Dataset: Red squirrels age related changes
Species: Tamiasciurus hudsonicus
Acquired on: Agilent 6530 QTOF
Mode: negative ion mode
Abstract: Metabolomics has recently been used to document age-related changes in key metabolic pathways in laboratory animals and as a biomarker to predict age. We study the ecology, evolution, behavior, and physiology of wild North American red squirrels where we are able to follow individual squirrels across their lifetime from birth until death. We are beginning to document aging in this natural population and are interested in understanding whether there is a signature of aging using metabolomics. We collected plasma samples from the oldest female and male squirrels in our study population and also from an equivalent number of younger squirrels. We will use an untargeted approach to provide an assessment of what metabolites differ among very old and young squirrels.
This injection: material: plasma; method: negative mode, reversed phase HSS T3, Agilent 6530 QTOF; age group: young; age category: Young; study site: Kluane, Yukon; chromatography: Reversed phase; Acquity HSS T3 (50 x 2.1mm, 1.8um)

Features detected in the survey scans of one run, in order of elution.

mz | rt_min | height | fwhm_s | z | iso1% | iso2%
577.375 | 22.28 | 5.6e3 | 3 | - | - | -
598.291 | 22.28 | 5.6e3 | 2 | - | - | -
676.306 | 22.28 | 4.8e3 | 2 | - | - | -
426.173 | 22.28 | 3.9e3 | 3 | - | - | -
461.327 | 22.28 | 2.9e3 | 5 | - | - | -
600.297 | 22.28 | 2.6e3 | 2 | - | - | -
407.278 | 22.28 | 1.6e3 | 6 | - | - | -
666.274 | 22.28 | 1.3e3 | 6 | - | - | -
626.278 | 22.29 | 7.6e3 | 6 | 1 | 39 | 17
612.263 | 22.29 | 6.2e3 | 6 | 1 | 34 | -
376.155 | 22.29 | 5.5e3 | 3 | - | - | -
629.519 | 22.29 | 3.3e3 | 3 | 1 | 46 | -
409.275 | 22.29 | 2.8e3 | 4 | 1 | 33 | -
643.533 | 22.29 | 2.2e3 | 4 | 1 | 45 | -
487.299 | 22.29 | 2.1e3 | 8 | 1 | 29 | -
670.289 | 22.29 | 1.9e3 | 3 | - | - | -
414.193 | 22.29 | 1.4e3 | 4 | - | - | -
393.285 | 22.29 | 1.3e3 | 8 | - | - | -
542.539 | 22.29 | 2.5e3 | 3 | - | - | -
343.082 | 22.30 | 3.3e3 | 4 | 1 | 28 | -
255.231 | 22.30 | 1.8e3 | 4 | - | - | -
449.129 | 22.32 | 1.4e3 | 4 | - | - | -
271.228 | 22.33 | 4.7e3 | 4 | 1 | 16 | -
345.209 | 22.33 | 1.7e3 | 3 | - | - | -
380.279 | 22.33 | 1.3e3 | 4 | - | - | -
820.551 | 22.34 | 6.3e3 | 3 | 1 | 52 | 23
621.395 | 22.34 | 5.6e3 | 3 | 1 | 51 | -
327.253 | 22.34 | 4.3e3 | 4 | - | - | -
295.228 | 22.34 | 1.8e3 | 3 | - | - | -
506.325 | 22.34 | 1.6e3 | 3 | - | - | -
369.209 | 22.34 | 1.2e3 | 3 | - | - | -
844.552 | 22.34 | 6.5e3 | 3 | 1 | 62 | -
973.627 | 22.34 | 6.1e3 | 3 | 1 | 55 | 22
413.270 | 22.34 | 5.3e3 | 3 | 1 | 27 | -
486.137 | 22.34 | 1.5e3 | 3 | - | - | -
997.626 | 22.35 | 4.9e3 | 3 | 1 | 57 | -
428.131 | 22.35 | 3.2e3 | 4 | - | - | -
472.158 | 22.35 | 1.5e3 | 4 | - | - | -
559.321 | 22.35 | 1.5e3 | 3 | - | - | -
806.501 | 22.35 | 1.4e3 | 5 | 1 | 73 | -
512.341 | 22.35 | 1.2e3 | 2 | - | - | -
423.311 | 22.36 | 7.8e3 | 4 | 1 | 28 | -
676.301 | 22.36 | 5.1e3 | 4 | - | - | -
365.268 | 22.36 | 4.9e3 | 5 | 1 | 25 | -
598.291 | 22.36 | 3.3e3 | 4 | - | - | -
325.274 | 22.36 | 2.8e3 | 4 | - | - | -
470.262 | 22.36 | 1.6e3 | 5 | - | - | -
342.265 | 22.36 | 1.5e3 | 3 | - | - | -
738.282 | 22.36 | 1.3e3 | 3 | - | - | -
251.202 | 22.37 | 6.9e3 | 3 | 1 | 20 | -
800.511 | 22.37 | 3.8e3 | 4 | 1 | 47 | 22
460.285 | 22.37 | 3.4e3 | 3 | - | - | -
670.391 | 22.37 | 2.5e3 | 3 | - | - | -
648.309 | 22.37 | 2.4e3 | 3 | - | - | -
662.278 | 22.37 | 2.3e3 | 3 | 1 | 51 | -
599.315 | 22.37 | 2.2e3 | 6 | - | - | -
259.147 | 22.37 | 2.2e3 | 3 | - | - | -
313.272 | 22.37 | 1.9e3 | 5 | - | - | -
331.263 | 22.37 | 1.7e3 | 4 | - | - | -
866.525 | 22.37 | 1.7e3 | 3 | 1 | 50 | 54
926.613 | 22.37 | 1.7e3 | 3 | 1 | 70 | 29
461.302 | 22.37 | 1.5e3 | 3 | - | - | -
600.296 | 22.37 | 1.4e3 | 4 | - | - | -
570.295 | 22.37 | 1.4e3 | 2 | - | - | -
578.347 | 22.38 | 5.0e3 | 3 | - | - | -
447.310 | 22.38 | 3.2e3 | 6 | 1 | 30 | -
850.527 | 22.38 | 3.0e3 | 3 | 1 | 46 | -
163.898 | 22.38 | 2.3e3 | 4 | - | - | -
857.519 | 22.38 | 1.2e3 | 5 | - | - | -
381.260 | 22.39 | 5.8e3 | 4 | 1 | 30 | -
131.944 | 22.39 | 3.8e3 | 5 | - | - | -
682.334 | 22.39 | 3.8e3 | 3 | 1 | 40 | -
409.304 | 22.39 | 3.2e3 | 3 | 1 | 26 | -
433.295 | 22.39 | 3.0e3 | 5 | 1 | 31 | -
174.955 | 22.39 | 2.9e3 | 4 | - | - | -
407.281 | 22.39 | 2.6e3 | 3 | - | - | -
369.242 | 22.39 | 2.6e3 | 4 | - | - | -
709.304 | 22.39 | 2.2e3 | 3 | - | - | -
389.158 | 22.39 | 1.6e3 | 5 | - | - | -
136.892 | 22.39 | 1.6e3 | 4 | - | - | -
588.327 | 22.39 | 1.6e3 | 5 | - | - | -
710.296 | 22.39 | 1.5e3 | 2 | - | - | -
744.296 | 22.39 | 1.4e3 | 3 | - | - | -
860.546 | 22.39 | 1.4e3 | 3 | - | - | -
215.033 | 22.39 | 1.3e3 | 3 | - | - | -
457.298 | 22.39 | 1.2e3 | 3 | - | - | -
550.352 | 22.39 | 7.5e3 | 2 | - | - | -
373.168 | 22.39 | 6.1e3 | 4 | 1 | 21 | -
275.174 | 22.39 | 4.7e3 | 3 | 1 | 17 | 14
239.201 | 22.39 | 4.6e3 | 5 | - | - | -
389.270 | 22.39 | 4.4e3 | 8 | - | - | -
312.172 | 22.39 | 3.7e3 | 5 | - | - | -
375.254 | 22.39 | 3.3e3 | 5 | 1 | 26 | -
241.217 | 22.39 | 3.2e3 | 4 | - | - | -
319.162 | 22.39 | 2.7e3 | 4 | - | - | -
551.366 | 22.39 | 2.4e3 | 3 | - | - | -
584.346 | 22.39 | 1.7e3 | 4 | - | - | -
119.908 | 22.39 | 1.7e3 | 4 | - | - | -
217.953 | 22.39 | 1.4e3 | 5 | - | - | -
874.537 | 22.39 | 1.3e3 | 5 | - | - | -
117.929 | 22.39 | 1.3e3 | 5 | - | - | -
434.109 | 22.39 | 1.2e3 | 3 | - | - | -
373.166 | 22.40 | 6.9e3 | 5 | 1 | 18 | -
129.937 | 22.40 | 3.4e3 | 9 | - | - | -
719.333 | 22.40 | 3.0e3 | 4 | - | - | -
544.318 | 22.40 | 2.3e3 | 3 | - | - | -
132.941 | 22.40 | 2.0e3 | 5 | - | - | -
134.865 | 22.40 | 1.8e3 | 9 | - | - | -
720.322 | 22.40 | 1.5e3 | 6 | - | - | -
692.293 | 22.40 | 1.3e3 | 3 | - | - | -
638.278 | 22.41 | 5.4e3 | 7 | - | - | -
173.927 | 22.41 | 3.3e3 | 9 | - | - | -
842.523 | 22.41 | 2.6e3 | 6 | 1 | 43 | -
653.297 | 22.42 | 3.5e3 | 7 | - | - | -
714.507 | 22.42 | 1.4e3 | 14 | - | - | -
528.304 | 22.43 | 3.0e3 | 5 | - | - | -
529.277 | 22.43 | 1.8e3 | 3 | - | - | -
764.522 | 22.44 | 1.2e3 | 10 | 1 | 66 | -
507.328 | 22.44 | 3.4e3 | 4 | 1 | 26 | -
395.187 | 22.44 | 2.6e3 | 3 | 1 | 37 | -
421.202 | 22.44 | 2.3e3 | 3 | - | - | -
281.248 | 22.44 | 2.0e3 | 5 | - | - | -
967.003 | 22.44 | 1.9e3 | 109 | - | - | -
652.293 | 22.45 | 7.1e3 | 6 | - | - | -
957.596 | 22.45 | 2.7e3 | 2 | - | - | -
578.218 | 22.45 | 1.9e3 | 5 | - | - | -
714.276 | 22.45 | 1.7e3 | 5 | - | - | -
906.591 | 22.45 | 1.3e3 | 3 | - | - | -
385.241 | 22.46 | 4.3e3 | 4 | 1 | 31 | 21
946.674 | 22.46 | 2.4e3 | 3 | 1 | 58 | -
714.282 | 22.46 | 1.3e3 | 5 | - | - | -
345.276 | 22.46 | 1.2e3 | 3 | - | - | -
702.321 | 22.47 | 6.0e3 | 4 | 1 | 30 | 11
639.281 | 22.47 | 2.4e3 | 7 | - | - | -
696.304 | 22.47 | 2.2e3 | 8 | 1 | 47 | -
832.518 | 22.47 | 2.1e3 | 8 | 1 | 64 | -
354.151 | 22.47 | 1.8e3 | 3 | - | - | -
163.897 | 22.47 | 1.6e3 | 9 | - | - | -
536.252 | 22.47 | 1.2e3 | 4 | - | - | -
624.307 | 22.48 | 5.8e3 | 3 | 1 | 33 | -
339.216 | 22.48 | 4.3e3 | 3 | - | - | -
297.243 | 22.48 | 3.4e3 | 4 | 1 | 26 | -
770.309 | 22.48 | 1.9e3 | 4 | - | - | -
467.329 | 22.48 | 1.8e3 | 7 | - | - | -
793.579 | 22.48 | 1.4e3 | 2 | - | - | -
192.928 | 22.48 | 1.3e3 | 17 | - | - | -
101.935 | 22.49 | 3.0e3 | 14 | - | - | -
299.256 | 22.49 | 2.3e3 | 4 | - | - | -
692.296 | 22.49 | 2.0e3 | 4 | 1 | 51 | -
487.323 | 22.49 | 1.2e3 | 5 | - | - | -
98.940 | 22.49 | 1.2e3 | 10 | - | - | -
312.172 | 22.49 | 6.1e3 | 13 | - | - | -
275.172 | 22.49 | 4.9e3 | 4 | 1 | 21 | -
582.356 | 22.49 | 4.8e3 | 2 | 1 | 49 | -
748.548 | 22.49 | 4.4e3 | 2 | 1 | 45 | -
400.156 | 22.49 | 3.9e3 | 4 | - | - | -
346.101 | 22.49 | 3.9e3 | 3 | - | - | -
457.294 | 22.49 | 3.4e3 | 4 | 1 | 31 | -
365.106 | 22.49 | 2.1e3 | 2 | - | - | -
414.136 | 22.49 | 2.0e3 | 5 | - | - | -
514.307 | 22.49 | 1.8e3 | 2 | - | - | -
816.535 | 22.49 | 1.7e3 | 3 | - | - | -
596.342 | 22.49 | 1.7e3 | 2 | 1 | 57 | -
348.100 | 22.49 | 1.7e3 | 2 | - | - | -
608.330 | 22.49 | 1.7e3 | 4 | - | - | -
347.112 | 22.49 | 1.6e3 | 4 | - | - | -
367.103 | 22.49 | 1.5e3 | 3 | - | - | -
136.892 | 22.49 | 1.5e3 | 9 | - | - | -
884.523 | 22.49 | 1.2e3 | 4 | - | - | -
327.127 | 22.50 | 6.2e3 | 3 | 1 | 35 | -
356.131 | 22.50 | 6.1e3 | 4 | - | - | -
273.207 | 22.50 | 5.7e3 | 3 | 1 | 16 | -
573.491 | 22.50 | 5.2e3 | 4 | 1 | 43 | 21
559.475 | 22.50 | 4.6e3 | 3 | 1 | 41 | -
379.274 | 22.50 | 4.4e3 | 20 | - | - | -
375.134 | 22.50 | 4.2e3 | 4 | 1 | 18 | 48
477.390 | 22.50 | 3.8e3 | 2 | - | - | -
538.333 | 22.50 | 3.3e3 | 2 | - | - | -
606.336 | 22.50 | 2.9e3 | 3 | - | - | -
285.162 | 22.50 | 2.5e3 | 3 | - | - | -
593.276 | 22.50 | 2.4e3 | 5 | - | - | -
342.151 | 22.50 | 1.6e3 | 3 | - | - | -
431.173 | 22.50 | 1.4e3 | 6 | - | - | -
117.929 | 22.50 | 1.3e3 | 13 | - | - | -
864.564 | 22.50 | 1.3e3 | 15 | - | - | -
118.926 | 22.50 | 1.2e3 | 10 | - | - | -
736.549 | 22.51 | 4.0e3 | 3 | 1 | 45 | -
439.341 | 22.51 | 3.2e3 | 3 | - | - | -
987.643 | 22.51 | 1.6e3 | 6 | - | - | -
494.326 | 22.52 | 5.0e3 | 4 | 1 | 39 | -
640.294 | 22.52 | 4.8e3 | 4 | 1 | 43 | -
581.476 | 22.52 | 3.5e3 | 3 | - | - | -
313.238 | 22.52 | 2.9e3 | 2 | - | - | -
820.520 | 22.52 | 2.1e3 | 4 | - | - | -
758.311 | 22.52 | 2.1e3 | 3 | - | - | -
613.326 | 22.52 | 1.9e3 | 3 | - | - | -
313.168 | 22.52 | 1.7e3 | 6 | - | - | -
814.525 | 22.52 | 1.6e3 | 3 | 1 | 45 | -
945.629 | 22.52 | 1.4e3 | 2 | 1 | 72 | -
401.158 | 22.52 | 1.4e3 | 4 | - | - | -
612.305 | 22.53 | 5.7e3 | 4 | - | - | -
690.323 | 22.53 | 4.9e3 | 5 | 1 | 44 | -
626.280 | 22.53 | 4.2e3 | 3 | - | - | -
975.643 | 22.53 | 3.0e3 | 2 | 1 | 59 | -
924.631 | 22.53 | 2.5e3 | 3 | 1 | 53 | -
363.255 | 22.53 | 2.2e3 | 5 | - | - | -
614.308 | 22.53 | 2.2e3 | 4 | - | - | -
128.950 | 22.53 | 2.0e3 | 10 | - | - | -
179.056 | 22.53 | 1.7e3 | 17 | - | - | -
534.281 | 22.53 | 1.5e3 | 2 | - | - | -
275.168 | 22.54 | 4.3e3 | 10 | - | - | -
383.258 | 22.54 | 3.3e3 | 13 | 1 | 32 | -
174.956 | 22.54 | 2.5e3 | 9 | - | - | -
435.310 | 22.54 | 2.1e3 | 15 | - | - | -
900.632 | 22.54 | 1.9e3 | 2 | 1 | 60 | -
499.285 | 22.54 | 1.9e3 | 2 | - | - | -
146.925 | 22.54 | 1.4e3 | 13 | - | - | -
381.260 | 22.54 | 7.9e3 | 13 | - | - | -
283.192 | 22.54 | 2.9e3 | 3 | - | - | -
248.962 | 22.54 | 2.5e3 | 12 | - | - | -
119.908 | 22.54 | 1.5e3 | 8 | - | - | -
370.233 | 22.54 | 1.4e3 | 8 | - | - | -
485.310 | 22.54 | 1.3e3 | 6 | - | - | -
516.323 | 22.55 | 5.6e3 | 3 | 1 | 34 | 43
459.312 | 22.55 | 4.7e3 | 4 | 1 | 36 | -
532.335 | 22.55 | 2.2e3 | 3 | - | - | -
325.271 | 22.55 | 1.9e3 | 6 | - | - | -
645.556 | 22.55 | 1.5e3 | 3 | - | - | -
377.443 | 22.55 | 1.2e3 | 9 | - | - | -
438.301 | 22.56 | 6.9e3 | 3 | - | - | -
337.154 | 22.56 | 5.7e3 | 11 | 1 | 25 | -
353.202 | 22.56 | 4.3e3 | 9 | - | - | -
650.326 | 22.56 | 3.3e3 | 4 | - | - | -
863.559 | 22.56 | 3.0e3 | 18 | - | - | -
441.320 | 22.56 | 2.7e3 | 2 | - | - | -
728.342 | 22.56 | 2.5e3 | 4 | - | - | -
678.310 | 22.56 | 2.4e3 | 4 | - | - | -
664.296 | 22.56 | 1.9e3 | 4 | - | - | -
652.318 | 22.56 | 1.6e3 | 4 | - | - | -
465.321 | 22.56 | 1.4e3 | 9 | - | - | -
471.310 | 22.56 | 1.3e3 | 5 | - | - | -
962.653 | 22.56 | 1.3e3 | 5 | - | - | -
939.645 | 22.56 | 1.2e3 | 4 | - | - | -
415.122 | 22.57 | 3.0e3 | 3 | - | - | -
786.564 | 22.57 | 2.5e3 | 3 | 1 | 41 | -
859.535 | 22.57 | 2.5e3 | 13 | - | - | -
382.263 | 22.57 | 2.2e3 | 13 | - | - | -
826.581 | 22.57 | 1.9e3 | 2 | - | - | -
407.087 | 22.57 | 1.4e3 | 3 | - | - | -
953.540 | 22.57 | 1.3e3 | 12 | - | - | -
692.409 | 22.57 | 1.2e3 | 4 | - | - | -
313.193 | 22.58 | 7.6e3 | 3 | - | - | -
682.389 | 22.58 | 7.4e3 | 4 | 1 | 64 | 22
335.176 | 22.58 | 6.7e3 | 3 | - | - | -
450.170 | 22.58 | 6.0e3 | 5 | 1 | 40 | 16
425.149 | 22.58 | 5.5e3 | 4 | - | - | -
413.192 | 22.58 | 4.9e3 | 3 | - | - | -
406.146 | 22.58 | 4.6e3 | 4 | - | - | -
396.118 | 22.58 | 4.4e3 | 3 | - | - | -
265.217 | 22.58 | 3.0e3 | 3 | - | - | -
315.192 | 22.58 | 2.5e3 | 3 | - | - | -
645.411 | 22.58 | 2.4e3 | 3 | - | - | -
398.117 | 22.58 | 2.1e3 | 3 | - | - | -
417.120 | 22.58 | 2.0e3 | 3 | - | - | -
392.167 | 22.58 | 1.8e3 | 3 | - | - | -
481.184 | 22.58 | 1.7e3 | 5 | - | - | -
893.579 | 22.58 | 1.6e3 | 3 | - | - | -
403.160 | 22.58 | 1.6e3 | 2 | - | - | -
798.562 | 22.58 | 1.5e3 | 2 | - | - | -
403.091 | 22.58 | 1.3e3 | 2 | - | - | -
638.365 | 22.59 | 5.9e3 | 3 | - | - | -
657.369 | 22.59 | 5.3e3 | 3 | - | - | -
889.584 | 22.59 | 4.1e3 | 3 | 1 | 62 | 64
407.159 | 22.59 | 2.7e3 | 4 | - | - | -
914.620 | 22.59 | 2.7e3 | 2 | 1 | 56 | -
464.154 | 22.59 | 2.5e3 | 3 | - | - | -
659.368 | 22.59 | 2.4e3 | 2 | - | - | -
427.147 | 22.59 | 2.3e3 | 2 | 1 | 32 | -
696.369 | 22.59 | 2.0e3 | 2 | - | - | -
550.351 | 22.59 | 1.8e3 | 3 | - | - | -
858.532 | 22.59 | 1.6e3 | 5 | - | - | -
487.318 | 22.59 | 1.4e3 | 5 | - | - | -
938.637 | 22.59 | 1.3e3 | 2 | - | - | -
465.151 | 22.59 | 1.2e3 | 4 | - | - | -
868.569 | 22.59 | 4.2e3 | 3 | 1 | 47 | -
491.357 | 22.59 | 1.4e3 | 14 | - | - | -
860.536 | 22.59 | 1.4e3 | 15 | - | - | -
654.308 | 22.60 | 6.1e3 | 3 | 1 | 39 | -
704.340 | 22.60 | 5.6e3 | 3 | - | - | -
626.322 | 22.60 | 5.3e3 | 4 | 1 | 40 | 43
297.243 | 22.60 | 3.1e3 | 3 | - | - | -
509.343 | 22.60 | 2.0e3 | 2 | - | - | -
985.662 | 22.60 | 1.6e3 | 3 | 1 | 78 | -
772.328 | 22.60 | 1.5e3 | 3 | - | - | -
461.323 | 22.60 | 1.4e3 | 15 | - | - | -
426.172 | 22.61 | 4.6e3 | 2 | - | - | -
834.531 | 22.61 | 3.0e3 | 4 | 1 | 56 | -
283.263 | 22.61 | 1.9e3 | 3 | - | - | -
440.148 | 22.61 | 1.6e3 | 6 | - | - | -
578.293 | 22.61 | 1.5e3 | 4 | - | - | -
299.226 | 22.62 | 4.7e3 | 4 | - | - | -
599.508 | 22.62 | 4.7e3 | 3 | 1 | 55 | 21
585.491 | 22.62 | 3.8e3 | 4 | 1 | 43 | -
974.704 | 22.62 | 3.3e3 | 3 | 1 | 53 | 27
777.584 | 22.62 | 2.9e3 | 2 | - | - | -
844.562 | 22.62 | 2.7e3 | 2 | 1 | 56 | 31
548.298 | 22.62 | 2.4e3 | 3 | - | - | -
382.147 | 22.62 | 2.4e3 | 3 | - | - | -
635.389 | 22.62 | 1.9e3 | 3 | - | - | -
403.146 | 22.62 | 1.8e3 | 4 | - | - | -
609.370 | 22.62 | 1.6e3 | 2 | - | - | -
538.347 | 22.62 | 1.5e3 | 5 | - | - | -
865.579 | 22.62 | 1.3e3 | 4 | - | - | -
372.117 | 22.62 | 1.3e3 | 4 | - | - | -
616.291 | 22.62 | 1.3e3 | 3 | - | - | -
726.456 | 22.62 | 1.2e3 | 3 | - | - | -
590.357 | 22.62 | 1.2e3 | 4 | - | - | -
413.307 | 22.63 | 6.6e3 | 3 | 1 | 30 | -
473.323 | 22.63 | 4.1e3 | 4 | 1 | 37 | -
893.565 | 22.63 | 1.8e3 | 3 | - | - | -
939.627 | 22.63 | 1.5e3 | 5 | - | - | -
483.312 | 22.63 | 1.4e3 | 4 | - | - | -
450.302 | 22.64 | 2.4e3 | 6 | - | - | -
706.377 | 22.64 | 2.3e3 | 6 | - | - | -
707.381 | 22.64 | 2.0e3 | 4 | - | - | -
620.356 | 22.64 | 4.2e3 | 3 | - | - | -
449.148 | 22.64 | 3.2e3 | 4 | - | - | -
430.144 | 22.64 | 2.4e3 | 4 | - | - | -
455.151 | 22.64 | 2.2e3 | 3 | - | - | -
649.507 | 22.64 | 2.1e3 | 3 | - | - | -
427.163 | 22.64 | 1.9e3 | 3 | - | - | -
439.120 | 22.64 | 1.7e3 | 4 | - | - | -
411.225 | 22.64 | 1.6e3 | 3 | - | - | -
451.148 | 22.64 | 1.6e3 | 3 | - | - | -
697.359 | 22.64 | 1.5e3 | 5 | - | - | -
876.570 | 22.64 | 1.4e3 | 4 | - | - | -
467.339 | 22.64 | 1.4e3 | 3 | - | - | -
684.383 | 22.64 | 1.3e3 | 3 | 1 | 47 | -
241.217 | 22.65 | 7.0e3 | 3 | - | - | -
464.314 | 22.65 | 5.9e3 | 3 | 1 | 28 | -
686.369 | 22.65 | 5.5e3 | 4 | - | - | -
401.146 | 22.65 | 4.9e3 | 4 | 1 | 44 | -
420.117 | 22.65 | 4.3e3 | 2 | - | - | -
437.191 | 22.65 | 3.7e3 | 4 | 1 | 31 | -
361.174 | 22.65 | 3.3e3 | 3 | 1 | 28 | -
986.616 | 22.65 | 3.2e3 | 5 | 1 | 86 | -
134.892 | 22.65 | 2.9e3 | 5 | - | - | -
693.410 | 22.65 | 2.6e3 | 3 | - | - | -
430.148 | 22.65 | 2.6e3 | 4 | - | - | -
397.219 | 22.65 | 2.3e3 | 4 | 1 | 35 | -
431.164 | 22.65 | 2.2e3 | 3 | - | - | -
505.180 | 22.65 | 1.9e3 | 3 | - | - | -
695.348 | 22.65 | 1.8e3 | 3 | 1 | 66 | -
949.626 | 22.65 | 1.7e3 | 3 | 1 | 83 | 37
422.118 | 22.65 | 1.6e3 | 2 | - | - | -
421.128 | 22.65 | 1.5e3 | 3 | - | - | -
450.158 | 22.65 | 1.4e3 | 3 | - | - | -
670.396 | 22.65 | 1.2e3 | 5 | - | - | -
686.364 | 22.66 | 7.6e3 | 4 | 1 | 62 | -
455.273 | 22.66 | 2.9e3 | 4 | - | - | -
763.491 | 22.66 | 2.2e3 | 2 | - | - | -
716.400 | 22.66 | 1.8e3 | 5 | - | - | -
405.296 | 22.66 | 1.7e3 | 5 | - | - | -
618.376 | 22.66 | 1.4e3 | 3 | - | - | -
373.312 | 22.67 | 7.0e3 | 3 | 1 | 24 | -
892.570 | 22.67 | 6.3e3 | 2 | 1 | 60 | 24
474.172 | 22.67 | 5.0e3 | 5 | - | - | -
640.295 | 22.67 | 3.5e3 | 6 | - | - | -
744.373 | 22.67 | 2.9e3 | 3 | 1 | 64 | 28
488.152 | 22.67 | 2.6e3 | 6 | 1 | 49 | 29
960.571 | 22.67 | 1.9e3 | 5 | - | - | -
500.227 | 22.67 | 1.6e3 | 3 | - | - | -
882.542 | 22.67 | 1.4e3 | 5 | 1 | 65 | -
775.446 | 22.68 | 6.0e3 | 2 | 1 | 45 | 48
654.310 | 22.68 | 5.4e3 | 6 | - | - | -
705.367 | 22.68 | 5.0e3 | 4 | - | - | -
707.368 | 22.68 | 2.6e3 | 3 | - | - | -
657.509 | 22.68 | 2.4e3 | 2 | - | - | -
827.585 | 22.68 | 1.9e3 | 5 | - | - | -
303.226 | 22.69 | 3.5e3 | 5 | - | - | -
437.328 | 22.69 | 2.4e3 | 3 | 1 | 31 | -
636.485 | 22.69 | 2.3e3 | 5 | - | - | -
355.285 | 22.69 | 1.4e3 | 2 | - | - | -
562.340 | 22.69 | 1.2e3 | 5 | - | - | -
467.334 | 22.69 | 1.2e3 | 4 | - | - | -
605.443 | 22.69 | 2.7e3 | 3 | 1 | 40 | -
898.618 | 22.69 | 1.7e3 | 3 | 1 | 47 | -
747.572 | 22.69 | 1.4e3 | 6 | 1 | 61 | -
804.516 | 22.69 | 1.3e3 | 3 | - | - | -
740.518 | 22.70 | 1.5e3 | 6 | - | - | -
283.263 | 22.71 | 2.4e3 | 3 | - | - | -
309.205 | 22.71 | 1.9e3 | 3 | - | - | -
287.222 | 22.71 | 1.4e3 | 3 | - | - | -
548.298 | 22.72 | 4.3e3 | 3 | - | - | -
989.621 | 22.72 | 1.6e3 | 4 | - | - | -
850.597 | 22.73 | 7.2e3 | 2 | 1 | 56 | -
395.223 | 22.73 | 6.2e3 | 3 | - | - | -
299.258 | 22.73 | 2.8e3 | 3 | - | - | -
965.616 | 22.73 | 2.8e3 | 3 | - | - | -
641.298 | 22.73 | 1.3e3 | 5 | - | - | -
